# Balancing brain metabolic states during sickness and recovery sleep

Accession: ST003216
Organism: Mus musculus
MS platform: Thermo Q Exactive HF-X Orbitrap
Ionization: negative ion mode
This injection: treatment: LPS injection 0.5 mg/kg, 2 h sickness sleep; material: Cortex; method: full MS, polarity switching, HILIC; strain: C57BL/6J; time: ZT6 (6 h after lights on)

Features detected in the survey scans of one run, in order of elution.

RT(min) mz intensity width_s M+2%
2.68 129.092 2.3e6 8 -
2.68 100.040 4.9e5 29 -
2.70 161.047 2.7e5 4 -
2.72 75.009 2.6e6 4 -
2.72 75.014 1.3e6 12 -
2.72 75.010 9.6e5 4 -
2.72 204.033 4.4e5 11 -
2.72 500.278 4.3e5 17 -
2.76 91.030 4.2e6 8 -
2.76 121.041 2.9e6 15 -
2.76 147.067 1.4e6 7 -
2.76 159.067 9.8e5 12 -
2.78 126.031 9.5e5 45 -
2.78 478.294 4.4e5 17 -
2.78 66.010 4.1e5 13 -
2.78 480.309 3.7e5 17 -
2.78 212.094 3.6e5 8 -
2.78 138.031 3.3e5 16 -
2.78 173.047 3.1e5 4 -
2.78 152.046 3.0e5 22 -
2.78 94.041 2.7e5 21 -
2.80 241.217 4.2e5 64 -
2.80 275.169 2.8e5 29 -
2.82 92.025 4.5e6 10 7
2.82 133.052 4.5e6 7 9
2.82 120.057 4.4e6 10 -
2.82 163.062 3.2e6 10 -
2.82 130.041 3.1e6 9 -
2.82 136.051 2.9e6 11 -
2.82 105.046 2.7e6 10 -
2.82 147.067 2.6e6 4 -
2.82 121.052 2.6e6 12 -
2.82 131.036 2.6e6 9 -
2.82 148.051 2.5e6 7 -
2.82 118.041 2.4e6 8 -
2.82 186.078 2.3e6 10 -
2.82 110.036 2.1e6 10 -
2.82 111.056 2.0e6 13 -
2.82 157.052 2.0e6 7 -
2.82 134.036 2.0e6 17 -
2.82 159.068 1.9e6 6 -
2.82 124.051 1.8e6 22 -
2.82 171.068 1.8e6 7 -
2.82 150.067 1.7e6 12 -
2.82 81.046 1.6e6 15 -
2.82 138.067 1.5e6 12 -
2.82 97.041 1.5e6 11 -
2.82 172.063 1.4e6 7 -
2.82 122.036 1.4e6 21 -
2.82 95.025 1.2e6 18 -
2.82 96.057 1.2e6 7 -
2.82 82.030 1.2e6 15 -
2.82 108.057 1.2e6 13 -
2.82 177.078 1.1e6 11 -
2.82 134.072 1.1e6 10 -
2.82 173.083 1.1e6 7 -
2.82 104.025 1.1e6 8 -
2.82 99.020 1.1e6 13 -
2.82 162.067 1.1e6 9 -
2.82 154.087 1.0e6 34 -
2.82 198.078 9.7e5 10 -
2.82 144.057 9.5e5 10 -
2.82 116.025 9.4e5 10 -
2.82 161.083 9.3e5 10 -
2.82 146.072 9.0e5 13 -
2.82 108.020 8.9e5 17 -
2.82 175.062 8.9e5 10 -
2.82 86.025 8.8e5 24 -
2.82 135.067 8.7e5 11 -
2.82 213.089 8.3e5 9 -
2.82 162.078 8.2e5 10 -
2.82 200.094 8.2e5 7 -
2.82 123.067 8.1e5 10 -
2.82 149.047 7.2e5 18 -
2.82 189.078 6.8e5 16 -
2.82 90.010 6.3e5 16 -
2.82 225.089 6.1e5 13 -
2.82 69.009 6.1e5 12 -
2.82 174.078 6.0e5 16 -
2.82 140.046 6.0e5 8 -
2.82 119.061 6.0e5 15 -
2.82 160.063 5.8e5 15 -
2.82 148.063 5.4e5 13 -
2.82 190.073 5.3e5 8 -
2.82 165.078 5.2e5 12 -
2.82 204.089 5.1e5 9 -
2.82 216.089 4.9e5 10 -
2.82 184.063 4.9e5 13 -
2.82 93.009 4.9e5 17 -
2.82 161.047 4.7e5 10 -
2.82 114.019 4.6e5 25 -
2.82 185.083 4.6e5 9 -
2.82 67.030 4.5e5 10 -
2.82 164.083 4.5e5 20 -
2.82 65.998 4.5e5 19 -
2.82 202.073 4.4e5 13 -
2.82 158.072 4.3e5 10 -
2.82 146.036 4.2e5 20 -
2.82 110.044 3.9e5 13 -
2.82 89.014 3.8e5 9 -
2.82 187.062 3.7e5 15 -
2.82 160.051 3.7e5 21 -
2.82 183.067 3.6e5 17 -
2.82 142.041 3.6e5 7 -
2.82 156.057 3.4e5 8 -
2.82 173.046 3.4e5 12 -
2.82 97.004 3.4e5 12 -
2.82 191.094 3.4e5 9 -
2.82 210.078 3.4e5 13 -
2.82 230.105 3.1e5 15 -
2.82 127.051 3.0e5 21 -
2.82 84.028 3.0e5 15 -
2.82 96.009 2.9e5 33 -
2.82 109.052 2.9e5 8 -
2.82 151.062 2.9e5 27 -
2.82 150.031 2.9e5 29 -
2.82 176.083 2.8e5 11 -
2.82 239.105 2.7e5 18 -
2.83 248.080 1.8e6 22 -
2.83 190.054 1.2e6 8 -
2.83 114.936 1.0e6 8 -
2.83 241.072 6.3e5 22 -
2.83 279.163 4.0e5 37 -
2.83 110.025 2.9e5 22 -
2.83 117.020 2.8e5 9 -
2.83 178.067 2.7e5 11 -
2.85 133.992 4.0e6 6 -
2.85 71.014 5.2e5 30 -
2.85 253.217 4.9e5 48 -
2.85 80.965 4.8e5 10 -
2.87 121.040 4.4e6 7 -
2.87 135.945 2.5e6 18 -
2.87 133.052 2.3e6 7 -
2.87 208.065 1.9e6 6 -
2.87 68.014 1.0e6 13 -
2.87 87.009 7.0e5 18 -
2.87 75.004 6.2e5 10 -
2.87 136.991 4.1e5 4 -
2.87 112.999 3.9e5 21 -
2.87 80.025 3.7e5 15 -
2.89 82.954 4.4e6 4 -
2.89 556.326 3.5e6 4 -
2.89 409.236 3.1e6 6 -
2.89 103.040 2.5e6 6 -
2.89 261.134 1.9e6 4 -
2.89 435.251 1.6e6 7 -
2.89 137.940 9.9e5 19 -
2.89 572.219 9.8e5 4 -
2.89 76.988 9.7e5 13 -
2.89 116.928 9.1e5 28 -
2.89 582.341 7.6e5 15 -
2.89 308.163 7.2e5 4 -
2.89 452.278 7.1e5 8 -
2.89 188.093 5.9e5 4 -
2.89 494.325 5.9e5 7 -
2.89 239.140 5.6e5 37 -
2.89 190.018 5.4e5 3 -
2.89 241.996 4.6e5 4 -
2.89 171.066 4.4e5 10 -
2.89 157.050 3.9e5 13 -
2.89 464.278 3.8e5 3 -
2.89 213.041 3.7e5 4 -
2.89 158.082 3.3e5 8 -
2.89 139.040 3.1e5 8 -
2.89 451.090 3.1e5 6 -
2.89 584.357 3.0e5 15 -
2.91 110.958 4.4e6 4 -
2.91 321.155 3.6e6 3 -
2.91 208.074 3.4e6 3 -
2.91 104.043 3.2e6 3 -
2.91 143.035 3.1e6 4 -
2.91 137.036 2.3e6 3 -
2.91 187.109 2.3e6 3 -
2.91 192.070 2.1e6 4 -
2.91 469.100 1.9e6 4 -
2.91 129.056 1.8e6 4 -
2.91 103.004 1.7e6 3 -
2.91 99.009 1.7e6 4 -
2.91 133.087 1.0e6 4 -
2.91 247.119 9.1e5 3 -
2.91 156.067 9.1e5 4 -
2.91 159.103 9.0e5 4 -
2.91 167.002 9.0e5 3 -
2.91 131.035 9.0e5 4 -
2.91 188.056 8.7e5 4 -
2.91 143.071 8.0e5 8 -
2.91 226.108 7.8e5 4 -
2.91 185.045 7.7e5 4 -
2.91 158.046 7.5e5 9 -
2.91 293.150 7.1e5 4 -
2.91 227.104 6.9e5 7 -
2.91 170.082 6.8e5 4 -
2.91 468.104 6.5e5 4 -
2.91 165.056 6.2e5 7 -
2.91 156.030 6.0e5 4 -
2.91 372.179 6.0e5 3 -
2.91 99.045 6.0e5 13 -
2.91 273.091 5.6e5 8 -
2.91 231.135 5.4e5 4 -
2.91 220.065 4.8e5 7 -
